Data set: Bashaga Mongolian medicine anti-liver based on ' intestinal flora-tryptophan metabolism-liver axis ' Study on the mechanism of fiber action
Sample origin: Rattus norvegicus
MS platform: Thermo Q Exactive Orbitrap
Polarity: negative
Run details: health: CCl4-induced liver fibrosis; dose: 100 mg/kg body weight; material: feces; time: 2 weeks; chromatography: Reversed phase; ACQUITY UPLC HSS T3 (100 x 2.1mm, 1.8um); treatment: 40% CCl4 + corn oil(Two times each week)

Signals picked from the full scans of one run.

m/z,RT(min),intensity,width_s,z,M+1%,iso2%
129.0180,12.01,6.4e4,9,-,-,-
666.4579,12.01,5.8e4,9,-,-,-
219.9462,12.01,5.5e4,6,-,-,-
149.0093,12.01,5.3e4,17,-,-,-
137.0092,12.04,2.9e5,47,-,-,-
163.9107,12.04,1.1e5,36,-,-,-
221.8738,12.04,9.6e4,28,-,-,-
216.9438,12.04,8.3e4,19,-,-,-
467.4099,12.04,7.9e4,17,-,-,-
228.9041,12.04,6.5e4,17,-,-,-
452.8953,12.04,6.2e4,13,-,-,-
115.9263,12.04,5.9e4,26,-,-,-
128.9272,12.04,5.3e4,28,-,-,-
119.0236,12.04,4.9e4,21,-,-,-
525.3248,12.08,1.5e5,19,1,35,-
161.8835,12.08,4.4e4,39,-,-,-
457.3681,12.11,1.2e5,15,-,-,-
779.5618,12.11,1.1e5,9,1,46,-
762.5342,12.11,6.2e4,28,-,-,-
227.8298,12.11,3.6e4,30,-,-,-
183.9158,12.11,3.5e4,49,-,-,-
593.4782,12.15,1.7e5,11,1,46,-
244.8483,12.15,4.0e4,9,-,-,-
603.4620,12.15,3.5e4,24,-,-,-
231.8986,12.15,3.5e4,15,-,-,-
369.1733,12.19,1.4e5,6,1,27,-
517.0567,12.19,8.5e4,9,-,-,-
653.5092,12.19,4.3e4,11,-,-,-
519.0529,12.19,4.2e4,13,-,-,-
235.8432,12.19,3.8e4,15,-,-,-
309.1738,12.22,3.4e5,13,1,16,-
596.2867,12.22,1.3e5,17,1,26,-
118.9255,12.22,7.4e4,22,-,-,-
515.0596,12.22,7.2e4,11,-,-,-
394.1512,12.22,6.8e4,6,-,-,-
509.2934,12.22,6.7e4,15,-,-,-
146.9712,12.22,5.4e4,24,-,-,-
594.9671,12.22,4.4e4,6,-,-,-
681.2632,12.22,4.4e4,11,-,-,-
557.3145,12.22,4.1e4,9,-,-,-
766.2401,12.22,3.5e4,9,-,-,-
167.0350,12.22,3.3e4,37,-,-,-
745.5458,12.22,3.2e4,9,-,-,-
407.1889,12.26,1.3e5,9,-,-,-
515.3522,12.26,8.4e4,6,-,-,-
519.2410,12.29,5.4e4,15,-,-,-
521.2907,12.29,3.6e4,13,-,-,-
397.3319,12.33,2.3e5,11,1,25,-
904.8530,12.33,2.0e5,13,1,21,72
902.8564,12.33,9.2e4,13,-,-,-
341.2691,12.33,8.8e4,7,-,-,-
142.9227,12.33,4.6e4,26,-,-,-
163.9167,12.33,4.4e4,37,-,-,-
497.2575,12.37,1.0e5,15,1,33,-
908.8472,12.37,9.6e4,15,1,55,54
525.2883,12.37,6.3e4,13,-,-,-
643.5259,12.37,5.7e4,11,-,-,-
410.1612,12.37,3.5e4,39,-,-,-
212.0205,12.37,3.1e4,17,-,-,-
451.3789,12.40,4.1e5,13,1,31,-
425.3633,12.40,3.6e5,11,1,29,-
383.1897,12.40,1.4e5,15,1,27,-
614.9516,12.40,1.0e5,22,-,-,-
326.8342,12.40,4.8e4,11,-,-,-
558.4731,12.40,4.2e4,9,-,-,-
603.4940,12.40,3.9e4,17,-,-,-
453.3946,12.40,3.8e4,21,-,-,-
582.2707,12.40,3.6e4,15,-,-,-
510.3401,12.40,3.2e4,11,-,-,-
705.8118,12.40,3.0e4,30,-,-,-
617.5101,12.44,4.0e5,13,1,37,-
575.4637,12.44,2.7e5,13,1,48,-
521.2571,12.44,1.5e5,15,-,-,-
551.3043,12.44,9.1e4,11,-,-,-
243.9117,12.44,8.4e4,22,-,-,-
349.0970,12.44,7.7e4,9,-,-,-
888.8581,12.44,7.5e4,11,-,-,-
600.5199,12.44,7.1e4,13,-,-,-
479.2832,12.44,6.7e4,28,-,-,-
362.7141,12.44,5.5e4,28,-,-,-
498.2970,12.44,4.9e4,15,-,-,-
536.3563,12.44,4.5e4,9,-,-,-
743.8115,12.44,3.9e4,17,-,-,-
273.9038,12.44,3.4e4,15,-,-,-
169.0144,12.47,3.0e5,30,1,10,-
890.8559,12.47,6.8e4,11,-,-,-
360.7144,12.47,5.0e4,21,-,-,-
123.9008,12.47,3.6e4,19,-,-,-
180.8894,12.47,3.3e4,24,-,-,-
200.8853,12.47,3.0e4,13,-,-,-
245.8895,12.51,9.8e4,17,-,-,-
341.2698,12.51,7.1e4,6,-,-,-
507.4411,12.51,5.2e4,11,-,-,-
633.5056,12.51,4.0e4,6,-,-,-
532.9248,12.54,4.7e5,24,-,-,-
366.9395,12.54,2.8e5,22,-,-,-
534.9218,12.54,1.5e5,24,-,-,-
558.9240,12.54,1.4e5,19,-,-,-
171.0301,12.54,1.2e5,34,-,-,-
118.0033,12.54,7.1e4,32,-,-,-
164.0091,12.54,6.2e4,26,-,-,-
169.9985,12.54,5.7e4,21,-,-,-
151.9975,12.54,4.9e4,17,-,-,-
522.2602,12.54,4.1e4,9,-,-,-
163.9072,12.54,4.1e4,11,-,-,-
136.9668,12.54,3.1e4,30,-,-,-
368.9367,12.58,8.6e4,19,-,-,-
200.9539,12.58,6.9e4,15,-,-,-
211.0253,12.58,6.8e4,37,-,-,-
190.9370,12.58,4.8e4,30,-,-,-
249.9197,12.58,4.3e4,28,-,-,-
186.0299,12.58,3.7e4,26,-,-,-
106.0032,12.62,2.4e5,24,-,-,-
718.4998,12.62,8.2e4,9,-,-,-
475.8809,12.62,7.6e4,30,-,-,-
560.8579,12.62,6.8e4,28,-,-,-
645.8353,12.62,6.7e4,30,-,-,-
305.9259,12.62,5.1e4,32,-,-,-
133.9983,12.62,4.6e4,6,-,-,-
560.9207,12.62,4.3e4,17,-,-,-
334.9742,12.62,2.9e4,52,-,-,-
125.9275,12.65,9.7e4,30,-,-,-
140.0242,12.65,8.3e4,34,-,-,-
505.2625,12.65,8.2e4,15,-,-,-
275.9045,12.65,5.0e4,17,-,-,-
149.9869,12.65,4.3e4,21,-,-,-
245.0214,12.65,3.4e4,19,-,-,-
395.1889,12.69,3.0e5,9,-,-,-
479.1540,12.69,2.4e5,6,-,-,-
382.2207,12.69,2.1e5,9,-,-,-
525.3250,12.69,2.0e5,17,1,41,-
397.1682,12.69,1.9e5,9,-,-,-
535.0492,12.69,1.5e5,9,-,-,-
203.0202,12.69,9.7e4,34,-,-,-
243.9117,12.69,8.9e4,15,-,-,-
439.3213,12.69,8.6e4,6,-,-,-
124.9537,12.69,8.0e4,19,-,-,-
552.1759,12.69,7.8e4,11,-,-,-
365.2302,12.69,7.7e4,13,-,-,-
109.9981,12.69,7.1e4,28,-,-,-
236.9789,12.69,6.7e4,21,-,-,-
149.9853,12.69,6.2e4,11,-,-,-
114.0083,12.69,6.2e4,15,-,-,-
636.4464,12.69,5.3e4,6,-,-,-
219.9461,12.69,4.6e4,13,-,-,-
730.8111,12.69,4.0e4,9,-,-,-
397.3318,12.72,1.9e5,11,-,-,-
589.4792,12.72,1.6e5,11,-,-,-
121.0030,12.72,9.8e4,37,-,-,-
417.8723,12.72,9.3e4,37,-,-,-
107.0236,12.72,9.2e4,30,-,-,-
109.0029,12.72,5.9e4,26,-,-,-
171.0189,12.72,4.3e4,11,-,-,-
199.0252,12.76,1.1e5,37,-,-,-
150.9903,12.76,8.3e4,32,-,-,-
423.3476,12.80,2.8e5,11,-,-,-
353.1999,12.80,1.8e5,13,-,-,-
356.9560,12.80,7.9e4,52,-,-,-
182.9184,12.83,3.7e5,11,-,-,-
356.0468,12.83,2.6e5,15,-,-,-
328.0518,12.83,2.1e5,11,-,-,-
184.9138,12.83,1.5e5,15,-,-,-
228.9039,12.83,1.2e5,15,-,-,-
198.9034,12.83,1.1e5,39,-,-,-
204.9312,12.83,8.8e4,9,-,-,-
230.8807,12.83,8.6e4,9,-,-,-
117.0180,12.83,7.7e4,9,-,-,-
221.8741,12.83,6.9e4,11,-,-,-
239.9444,12.83,6.6e4,11,-,-,-
115.0024,12.83,6.2e4,19,-,-,-
171.9095,12.83,6.1e4,11,-,-,-
218.8761,12.83,5.9e4,13,-,-,-
207.1018,12.83,2.8e4,17,-,-,-
517.2258,12.87,1.7e5,9,-,-,-
